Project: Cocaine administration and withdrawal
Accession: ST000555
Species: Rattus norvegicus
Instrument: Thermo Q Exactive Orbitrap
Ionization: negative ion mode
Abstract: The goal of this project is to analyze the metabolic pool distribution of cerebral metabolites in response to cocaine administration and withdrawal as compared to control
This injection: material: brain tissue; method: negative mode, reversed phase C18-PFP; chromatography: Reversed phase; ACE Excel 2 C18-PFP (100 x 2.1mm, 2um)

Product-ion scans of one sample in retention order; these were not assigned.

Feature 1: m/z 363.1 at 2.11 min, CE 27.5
peaks = [(205.1, 3), (222.1, 10), (237.0, 100), (238.2, 12), (268.1, 3), (281.0, 5), (283.1, 13), (284.2, 2)]

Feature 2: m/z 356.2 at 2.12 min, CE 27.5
peaks = [(194.2, 100)]

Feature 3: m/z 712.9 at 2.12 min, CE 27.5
peaks = [(356.1, 100)]

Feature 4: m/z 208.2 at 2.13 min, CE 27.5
peaks = [(119.2, 4), (120.0, 20), (121.1, 9), (145.0, 4), (146.2, 8), (164.0, 100), (165.1, 4), (189.1, 3), (190.0, 7)]

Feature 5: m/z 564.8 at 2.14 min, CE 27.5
peaks = [(194.1, 6), (354.1, 3), (356.1, 100), (546.5, 3), (547.3, 3)]

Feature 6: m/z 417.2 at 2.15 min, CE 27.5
peaks = [(207.1, 6), (208.1, 100), (292.1, 3)]

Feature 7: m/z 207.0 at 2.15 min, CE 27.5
peaks = [(119.0, 7), (120.1, 22), (121.0, 10), (145.0, 5), (146.1, 9), (163.0, 21), (164.1, 100), (189.1, 5), (190.0, 8)]

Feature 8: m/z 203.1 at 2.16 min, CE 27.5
peaks = [(115.9, 25), (142.0, 12), (159.0, 100), (160.0, 6), (173.0, 3), (186.0, 11)]

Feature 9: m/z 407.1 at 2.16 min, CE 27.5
peaks = [(203.2, 100)]

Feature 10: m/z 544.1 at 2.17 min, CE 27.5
peaks = [(159.1, 2), (203.0, 100)]

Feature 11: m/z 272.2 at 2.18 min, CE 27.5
peaks = [(153.2, 5), (190.0, 9), (192.0, 100), (193.1, 9), (210.1, 4), (254.0, 15)]

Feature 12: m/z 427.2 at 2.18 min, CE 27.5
peaks = [(265.2, 100)]

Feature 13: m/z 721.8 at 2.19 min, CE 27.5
peaks = [(346.3, 4), (374.4, 3), (411.3, 3), (460.0, 3), (482.3, 3), (496.5, 4), (497.2, 3), (500.8, 9), (502.4, 3), (512.3, 4), (516.1, 3), (517.1, 27), (518.2, 100), (526.3, 5), (562.3, 3), (580.6, 5), (584.3, 3), (618.5, 3), (619.4, 3), (659.1, 4), (661.2, 4), (675.1, 3), (676.2, 9), (677.3, 3), (678.5, 12), (691.6, 7), (692.5, 8), (698.1, 3), (699.7, 3), (702.4, 4), (703.3, 33), (704.2, 28), (705.4, 6), (707.6, 6), (711.6, 10), (712.4, 7)]

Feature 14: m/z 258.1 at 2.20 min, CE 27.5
peaks = [(178.0, 100), (179.0, 11), (194.0, 4)]

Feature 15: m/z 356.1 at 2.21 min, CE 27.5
peaks = [(194.1, 100)]

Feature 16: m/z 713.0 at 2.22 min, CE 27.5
peaks = [(356.0, 100), (695.1, 2), (704.3, 2)]

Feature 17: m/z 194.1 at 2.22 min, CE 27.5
peaks = [(123.0, 100), (124.0, 9), (134.9, 22), (194.0, 52)]

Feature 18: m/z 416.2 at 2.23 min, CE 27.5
peaks = [(372.3, 2), (373.3, 8), (398.4, 8), (399.1, 100), (400.1, 3)]

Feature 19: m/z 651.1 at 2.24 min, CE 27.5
peaks = [(567.8, 4), (568.6, 4), (581.1, 4), (590.1, 46), (590.9, 8), (620.0, 25), (620.9, 7), (627.2, 2), (632.7, 17), (633.5, 21), (641.9, 100), (642.9, 4)]

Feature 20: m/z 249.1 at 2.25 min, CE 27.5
peaks = [(74.0, 2), (112.9, 3), (131.0, 100), (174.1, 8), (205.1, 3)]

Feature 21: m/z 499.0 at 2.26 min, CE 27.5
peaks = [(249.0, 100)]

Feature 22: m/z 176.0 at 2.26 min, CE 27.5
peaks = [(133.0, 1), (147.9, 9), (149.0, 1), (157.0, 1), (175.9, 100)]

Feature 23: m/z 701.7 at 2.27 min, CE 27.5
peaks = [(426.4, 3), (567.8, 6), (568.5, 8), (581.1, 5), (590.1, 69), (590.9, 12), (661.6, 2), (670.7, 35), (671.5, 6), (677.7, 16), (678.6, 2), (683.3, 15), (684.0, 19), (692.4, 100), (693.5, 3)]

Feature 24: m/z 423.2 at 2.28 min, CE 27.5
peaks = [(217.0, 100), (218.2, 10), (261.1, 6), (379.1, 33), (380.2, 5)]

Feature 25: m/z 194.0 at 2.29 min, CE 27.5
peaks = [(122.9, 100), (124.0, 4), (134.9, 20), (194.0, 84)]

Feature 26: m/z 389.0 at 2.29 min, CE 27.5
peaks = [(194.0, 100)]

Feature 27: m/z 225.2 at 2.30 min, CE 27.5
peaks = [(81.0, 19), (82.9, 100), (125.1, 5), (138.0, 2), (143.0, 24), (151.9, 2), (181.1, 6), (192.1, 5), (207.1, 55), (208.1, 11), (209.1, 16), (225.1, 3)]

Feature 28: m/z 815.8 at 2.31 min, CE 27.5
peaks = [(426.2, 3), (446.4, 5), (544.3, 3), (685.5, 3), (762.8, 3), (767.5, 2), (770.3, 2), (775.7, 17), (776.5, 3), (784.6, 97), (785.5, 24), (788.6, 12), (791.7, 5), (793.7, 25), (794.5, 6), (796.3, 2), (797.8, 100), (798.5, 17), (800.7, 3), (806.5, 85), (807.6, 3)]

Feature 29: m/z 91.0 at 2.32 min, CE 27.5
peaks = [(58.9, 5), (70.9, 11), (89.0, 4), (91.0, 100)]

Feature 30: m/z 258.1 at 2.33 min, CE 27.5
peaks = [(73.9, 3), (126.1, 3), (145.0, 3), (170.1, 4), (178.1, 6), (199.1, 100), (212.2, 2), (240.1, 13)]

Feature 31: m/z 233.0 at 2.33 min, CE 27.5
peaks = [(162.0, 100), (163.0, 10), (174.0, 4), (204.1, 3), (215.9, 4)]

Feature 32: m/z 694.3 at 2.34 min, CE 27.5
peaks = [(669.5, 2), (675.3, 4), (676.2, 7), (677.1, 5), (679.4, 7), (685.0, 100), (686.0, 21)]

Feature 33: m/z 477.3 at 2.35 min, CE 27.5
peaks = [(377.1, 100), (378.2, 17)]

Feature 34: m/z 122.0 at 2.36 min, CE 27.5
peaks = [(76.9, 1), (78.0, 10), (122.0, 100)]

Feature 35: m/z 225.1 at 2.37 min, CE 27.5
peaks = [(80.9, 15), (82.9, 100), (84.1, 3), (125.0, 7), (126.0, 3), (143.0, 17), (181.0, 4), (192.0, 7), (193.0, 2), (207.1, 62), (208.1, 6), (209.2, 12), (210.1, 3)]

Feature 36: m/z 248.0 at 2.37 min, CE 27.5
peaks = [(133.9, 5), (204.0, 100)]

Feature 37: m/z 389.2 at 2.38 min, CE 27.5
peaks = [(215.2, 2), (233.2, 28), (234.2, 4), (245.1, 7), (248.1, 4), (259.1, 2), (263.1, 21), (264.2, 3), (265.2, 8), (277.1, 15), (278.2, 2), (289.1, 13), (290.1, 2), (307.1, 82), (308.3, 20), (309.1, 100), (310.2, 15), (345.1, 3), (374.0, 5)]

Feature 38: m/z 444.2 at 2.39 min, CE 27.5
peaks = [(190.0, 3), (192.1, 24), (207.1, 10), (283.2, 5), (383.1, 34), (400.2, 100), (427.0, 58)]

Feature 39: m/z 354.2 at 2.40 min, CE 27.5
peaks = [(192.0, 100), (193.0, 2)]

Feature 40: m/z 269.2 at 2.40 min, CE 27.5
peaks = [(113.0, 4), (131.1, 41), (150.0, 2), (176.1, 4), (181.1, 6), (194.2, 14), (207.0, 8), (225.0, 38), (226.1, 3), (241.0, 4), (251.0, 100), (252.1, 5), (255.1, 22)]
